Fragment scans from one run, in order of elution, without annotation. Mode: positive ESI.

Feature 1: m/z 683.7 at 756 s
> m/z=428.7 | rel=100.0
> m/z=358.4 | rel=34.7
> m/z=354.7 | rel=10.0
> m/z=683.9 | rel=7.9
> m/z=284.5 | rel=5.3
> m/z=444.5 | rel=4.8
> m/z=298.5 | rel=2.2

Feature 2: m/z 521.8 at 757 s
> m/z=409.6 | rel=100.0
> m/z=395.5 | rel=33.7
> m/z=521.9 | rel=14.8
> m/z=351.4 | rel=5.5
> m/z=381.4 | rel=5.4
> m/z=333.5 | rel=4.8
> m/z=390.8 | rel=4.6
> m/z=358.3 | rel=4.5
> m/z=350.3 | rel=4.2
> m/z=297.5 | rel=3.3
> m/z=488.9 | rel=2.4
> m/z=394.7 | rel=2.2

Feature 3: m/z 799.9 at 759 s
> m/z=573.7 | rel=100.0
> m/z=744.1 | rel=86.7
> m/z=712.4 | rel=69.9
> m/z=766.8 | rel=64.7
> m/z=637.0 | rel=63.2
> m/z=419.8 | rel=58.8
> m/z=572.9 | rel=49.4
> m/z=753.7 | rel=48.4
> m/z=635.9 | rel=36.5
> m/z=561.7 | rel=28.3
> m/z=589.8 | rel=26.4
> m/z=416.8 | rel=25.2
> m/z=800.1 | rel=22.2
> m/z=361.6 | rel=21.9
> m/z=591.9 | rel=18.1
> m/z=693.9 | rel=14.0
> m/z=657.8 | rel=9.5
> m/z=781.7 | rel=8.5

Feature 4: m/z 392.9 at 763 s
> m/z=279.7 | rel=100.0
> m/z=148.8 | rel=72.0
> m/z=261.4 | rel=58.3
> m/z=149.9 | rel=50.8
> m/z=278.6 | rel=50.8
> m/z=166.6 | rel=32.9
> m/z=260.3 | rel=23.1
> m/z=280.6 | rel=15.0
> m/z=167.6 | rel=14.6
> m/z=259.0 | rel=7.5
> m/z=112.0 | rel=4.6
> m/z=150.9 | rel=3.7
> m/z=113.1 | rel=3.6
> m/z=168.6 | rel=3.6
> m/z=277.2 | rel=3.4
> m/z=262.2 | rel=2.6
> m/z=182.7 | rel=2.2
> m/z=113.7 | rel=2.0

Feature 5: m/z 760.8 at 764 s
> m/z=504.7 | rel=100.0
> m/z=298.6 | rel=95.9
> m/z=300.5 | rel=57.3
> m/z=430.8 | rel=47.8
> m/z=299.6 | rel=42.9
> m/z=428.7 | rel=39.5
> m/z=503.7 | rel=39.5
> m/z=429.8 | rel=36.0
> m/z=502.7 | rel=34.5
> m/z=742.8 | rel=23.0
> m/z=505.8 | rel=13.7
> m/z=282.9 | rel=12.1
> m/z=297.9 | rel=11.3
> m/z=520.5 | rel=11.2
> m/z=266.9 | rel=10.8
> m/z=759.0 | rel=10.5
> m/z=446.6 | rel=9.0
> m/z=355.3 | rel=9.0

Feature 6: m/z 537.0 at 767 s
> m/z=423.7 | rel=100.0
> m/z=519.7 | rel=69.5
> m/z=536.9 | rel=58.8
> m/z=424.9 | rel=45.4
> m/z=518.4 | rel=35.9
> m/z=364.8 | rel=27.6
> m/z=298.4 | rel=25.3
> m/z=465.6 | rel=24.5
> m/z=505.7 | rel=18.3
> m/z=503.8 | rel=16.3
> m/z=281.0 | rel=15.6
> m/z=464.7 | rel=15.0
> m/z=394.5 | rel=14.3
> m/z=513.9 | rel=13.7
> m/z=422.2 | rel=13.4
> m/z=490.6 | rel=12.7
> m/z=299.4 | rel=11.6
> m/z=378.7 | rel=11.0

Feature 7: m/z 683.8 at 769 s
> m/z=428.7 | rel=100.0
> m/z=358.4 | rel=28.0
> m/z=683.8 | rel=12.6
> m/z=354.8 | rel=10.6
> m/z=444.7 | rel=3.7
> m/z=284.6 | rel=2.0

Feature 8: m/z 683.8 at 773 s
> m/z=428.7 | rel=100.0
> m/z=358.4 | rel=26.3
> m/z=683.8 | rel=13.2
> m/z=354.7 | rel=9.1
> m/z=444.8 | rel=2.9
> m/z=298.6 | rel=2.6
> m/z=284.6 | rel=2.3

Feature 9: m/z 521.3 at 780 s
> m/z=409.6 | rel=100.0
> m/z=395.5 | rel=86.7
> m/z=351.3 | rel=33.1
> m/z=333.6 | rel=19.9
> m/z=221.6 | rel=15.1
> m/z=520.9 | rel=12.8
> m/z=394.6 | rel=9.7
> m/z=407.9 | rel=9.4
> m/z=239.9 | rel=7.2
> m/z=195.5 | rel=6.2
> m/z=502.7 | rel=5.9
> m/z=382.1 | rel=5.8
> m/z=492.4 | rel=5.7
> m/z=299.3 | rel=5.4
> m/z=365.3 | rel=5.3
> m/z=377.6 | rel=5.1
> m/z=506.6 | rel=5.0
> m/z=300.0 | rel=4.8

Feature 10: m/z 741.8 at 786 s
> m/z=583.7 | rel=100.0
> m/z=706.0 | rel=81.0
> m/z=582.9 | rel=41.3
> m/z=695.8 | rel=22.0
> m/z=517.5 | rel=14.5

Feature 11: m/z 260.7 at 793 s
> m/z=260.8 | rel=100.0
> m/z=242.7 | rel=39.4
> m/z=243.7 | rel=19.7
> m/z=224.6 | rel=7.6
> m/z=232.7 | rel=7.5
> m/z=241.8 | rel=6.3
> m/z=123.8 | rel=4.4
> m/z=196.6 | rel=4.4
> m/z=168.6 | rel=4.4
> m/z=182.9 | rel=4.1
> m/z=214.7 | rel=3.6
> m/z=181.4 | rel=3.5
> m/z=225.6 | rel=3.2
> m/z=142.0 | rel=3.0
> m/z=136.0 | rel=2.9
> m/z=168.0 | rel=2.6
> m/z=217.9 | rel=2.5
> m/z=185.6 | rel=2.1

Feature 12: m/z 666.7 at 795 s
> m/z=443.8 | rel=100.0
> m/z=621.7 | rel=68.8
> m/z=630.8 | rel=61.6
> m/z=620.0 | rel=59.7
> m/z=600.0 | rel=42.1
> m/z=633.7 | rel=38.6
> m/z=648.2 | rel=38.4
> m/z=667.0 | rel=32.3
> m/z=412.9 | rel=27.2
> m/z=591.9 | rel=22.8
> m/z=644.3 | rel=10.1

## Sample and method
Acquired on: LCQ Advantage
Run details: run type: medium control; treatment: untreated
Dataset: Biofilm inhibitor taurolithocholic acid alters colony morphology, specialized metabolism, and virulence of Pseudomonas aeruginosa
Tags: Bile acids, biofilms, taurolithocholic acid
